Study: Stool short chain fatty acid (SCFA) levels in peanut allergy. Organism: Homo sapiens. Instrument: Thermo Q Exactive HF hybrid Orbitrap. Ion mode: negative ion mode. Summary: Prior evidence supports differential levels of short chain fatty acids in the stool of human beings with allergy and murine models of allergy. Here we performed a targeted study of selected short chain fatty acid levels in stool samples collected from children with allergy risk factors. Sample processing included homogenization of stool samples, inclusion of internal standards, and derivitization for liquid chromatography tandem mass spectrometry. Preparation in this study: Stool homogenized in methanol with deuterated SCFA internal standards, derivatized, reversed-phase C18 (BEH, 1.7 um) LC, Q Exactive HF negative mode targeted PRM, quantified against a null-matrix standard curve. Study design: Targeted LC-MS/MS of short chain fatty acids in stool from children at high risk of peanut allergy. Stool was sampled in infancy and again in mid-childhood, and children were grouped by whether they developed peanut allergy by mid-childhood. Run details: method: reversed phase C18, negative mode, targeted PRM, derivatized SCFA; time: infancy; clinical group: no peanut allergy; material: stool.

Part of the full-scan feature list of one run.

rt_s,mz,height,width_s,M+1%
297,200.8805,6.3e3,8,-
297,255.8819,6.0e3,4,-
297,387.8755,5.8e3,3,-
297,200.9329,5.6e3,6,-
297,153.0161,5.5e3,4,-
298,236.0014,9.1e3,41,-
298,353.8564,7.6e3,4,-
298,256.8222,5.6e3,10,-
298,308.8752,5.6e3,4,-
298,209.9292,5.6e3,3,-
299,207.8786,1.0e4,4,-
299,179.9022,6.9e3,4,-
299,257.8466,5.3e3,5,-
299,341.9061,8.1e3,16,-
299,351.9011,6.3e3,4,-
299,301.9347,5.6e3,9,-
299,249.9639,5.2e3,10,-
299,258.8191,5.9e3,5,-
299,354.8584,5.8e3,8,-
299,353.8573,1.0e4,3,-
299,429.8602,7.5e3,32,-
299,375.8441,6.3e3,2,-
299,210.8339,6.2e3,2,-
299,161.0449,6.1e3,5,-
299,175.9681,5.5e3,3,-
299,311.8752,5.3e3,2,-
300,359.8531,6.6e3,15,-
300,342.8436,6.4e3,10,-
300,358.8106,7.5e3,13,-
300,236.8873,7.4e3,7,-
300,240.9108,7.2e3,4,-
300,334.9977,5.5e3,5,-
300,174.9964,9.0e3,21,-
300,264.9095,6.1e3,2,-
300,253.8270,5.8e3,13,-
300,186.8922,5.7e3,8,-
300,207.0084,5.5e3,7,-
301,324.8825,7.8e3,7,-
301,323.9010,6.3e3,19,-
301,232.9148,2.1e4,8,-
301,191.0193,6.9e3,12,-
301,355.8939,6.0e3,12,-
301,254.8923,6.9e3,4,-
302,301.8049,5.5e3,2,-
302,235.8599,2.1e4,3,-
302,236.7589,7.6e3,5,-
302,199.9360,6.1e3,1,-
302,255.9510,5.5e3,1,-
302,360.1055,7.3e3,3,-
302,395.0583,1.1e4,3,-
302,191.9308,7.0e3,3,-
302,225.8461,6.2e3,8,-
302,278.8535,5.6e3,9,-
302,251.0149,5.4e3,6,-
303,403.0901,2.1e4,3,-
303,475.0205,1.7e4,4,-
303,358.0819,1.0e4,3,-
303,369.9061,8.6e3,41,-
303,420.0805,8.2e3,3,-
303,257.0056,7.1e3,10,-
303,242.0800,5.9e3,9,-
303,411.8553,5.7e3,3,-
303,217.0128,6.9e3,13,-
303,229.9011,6.8e3,4,-
303,259.9098,6.7e3,5,-
303,159.8861,6.1e3,16,-
303,248.9189,6.1e3,7,-
303,228.8973,5.4e3,7,-
303,353.8568,1.0e4,6,-
303,195.9273,7.8e3,15,-
303,238.8699,6.0e3,2,-
303,237.0354,6.0e3,5,-
303,157.9305,5.2e3,4,-
303,214.0484,7.5e3,21,-
303,194.0567,7.5e3,4,-
303,394.0646,6.8e3,2,-
303,175.9681,5.7e3,12,-
303,266.8550,5.6e3,7,-
303,200.9329,5.5e3,6,-
303,166.9073,5.3e3,2,-
304,227.9667,8.4e3,23,-
304,297.9010,5.7e3,1,-
304,185.0273,6.6e3,5,-
304,248.9000,5.7e3,18,-
304,168.9804,5.2e3,6,-
305,261.9200,5.9e3,3,-
305,375.8442,5.3e3,3,-
305,334.8810,5.5e3,2,-
305,179.9022,5.2e3,5,-
305,264.9096,9.1e3,6,-
305,353.8568,7.7e3,7,-
305,287.0888,6.5e3,8,-
305,332.8472,6.0e3,8,-
305,181.9314,5.8e3,3,-
306,324.8827,5.9e3,3,-
306,187.0972,5.6e3,4,-
306,258.8192,5.6e3,7,-
306,492.8063,6.4e3,5,-
306,307.9167,6.2e3,17,-
306,235.8507,9.1e3,11,-
306,264.8895,5.7e3,8,-
306,268.8688,5.5e3,4,-
306,203.0134,5.4e3,8,-
306,161.0449,5.7e3,4,-
307,351.9012,6.0e3,22,-
307,266.9242,5.7e3,9,-
307,174.8281,5.5e3,1,-
307,418.8465,6.9e3,3,-
307,199.8508,6.8e3,4,-
307,252.9948,6.6e3,25,-
307,323.1002,6.4e3,3,-
307,372.9042,5.9e3,4,-
307,252.8838,5.3e3,6,-
308,368.8902,6.4e3,2,-
308,200.9192,7.7e3,35,-
308,273.9236,8.2e3,7,-
308,199.9360,6.2e3,5,-
308,302.9914,6.1e3,3,-
309,207.9836,1.1e4,10,-
309,194.9327,5.6e3,4,-
309,191.9307,5.6e3,6,-
309,150.9336,8.7e3,44,-
309,320.8647,6.4e3,16,-
309,362.9416,5.4e3,4,-
309,174.9965,7.5e3,9,-
309,152.9777,5.6e3,6,-
309,182.9768,5.2e3,8,-
309,209.9292,5.9e3,11,-
309,204.9928,5.2e3,5,-
310,254.8924,9.1e3,8,-
310,359.9699,7.8e3,2,-
310,240.9028,6.8e3,44,-
310,361.9677,6.6e3,3,-
310,225.1073,6.6e3,4,-
310,374.9071,6.0e3,12,-
310,326.0747,1.2e4,3,-
310,249.9640,6.5e3,6,-
310,278.8535,5.8e3,7,-
310,200.9329,5.5e3,3,-
310,255.8819,5.2e3,6,-
310,299.0557,1.8e4,3,-
310,408.0016,1.6e4,3,-
310,381.0148,1.0e4,4,-
310,264.0761,7.6e3,3,-
310,256.8898,7.5e3,13,-
310,228.9939,6.6e3,37,-
310,354.8585,6.1e3,19,-
310,174.8283,6.0e3,11,-
310,253.8195,5.9e3,8,-
310,217.9585,8.1e3,3,-
310,332.8472,6.0e3,7,-
310,157.9305,5.3e3,2,-
310,349.0133,5.2e3,10,-
311,204.9367,6.6e3,4,-
311,301.0527,6.0e3,3,-
311,191.9309,6.7e3,3,-
311,194.9327,6.5e3,10,-
311,218.9885,6.0e3,14,-
311,327.8597,6.0e3,20,-
311,363.8699,7.7e3,17,-
311,225.8460,6.7e3,2,-
312,232.9149,2.2e4,8,-
312,174.9143,9.1e3,18,-
312,359.8716,7.3e3,41,-
312,156.9245,6.1e3,2,-
312,418.8464,5.3e3,3,-
312,248.9000,6.6e3,5,-
312,309.1209,6.4e3,2,-
312,287.0889,5.4e3,3,-
312,229.9011,7.8e3,16,-
312,236.8874,6.7e3,8,-
312,159.9384,6.6e3,27,-
312,166.9072,6.1e3,9,-
312,315.8336,5.6e3,4,-
313,393.8502,6.1e3,4,-
313,218.8668,5.8e3,8,-
313,272.0351,9.5e3,4,-
313,220.8490,6.4e3,4,-
313,264.9096,5.6e3,5,-
313,209.9292,5.3e3,13,-
313,297.9010,5.3e3,2,-
313,235.8519,6.9e3,2,-
313,357.0846,1.6e4,4,-
313,225.1072,6.2e3,3,-
313,218.8681,6.0e3,8,-
314,172.9573,6.2e3,12,-
314,186.9820,5.8e3,1,-
314,387.8344,5.3e3,3,-
314,207.8777,1.3e4,16,-
314,191.0191,7.0e3,4,-
314,492.8064,6.4e3,6,-
314,299.8280,6.2e3,6,-
314,200.9329,5.7e3,3,-
314,458.0593,5.3e3,3,-
314,499.0176,1.1e4,3,-
314,239.8872,6.6e3,16,-
314,175.8867,5.2e3,5,-
315,248.0314,2.1e4,3,-
315,436.0771,2.0e4,4,-
315,376.0404,9.8e3,3,-
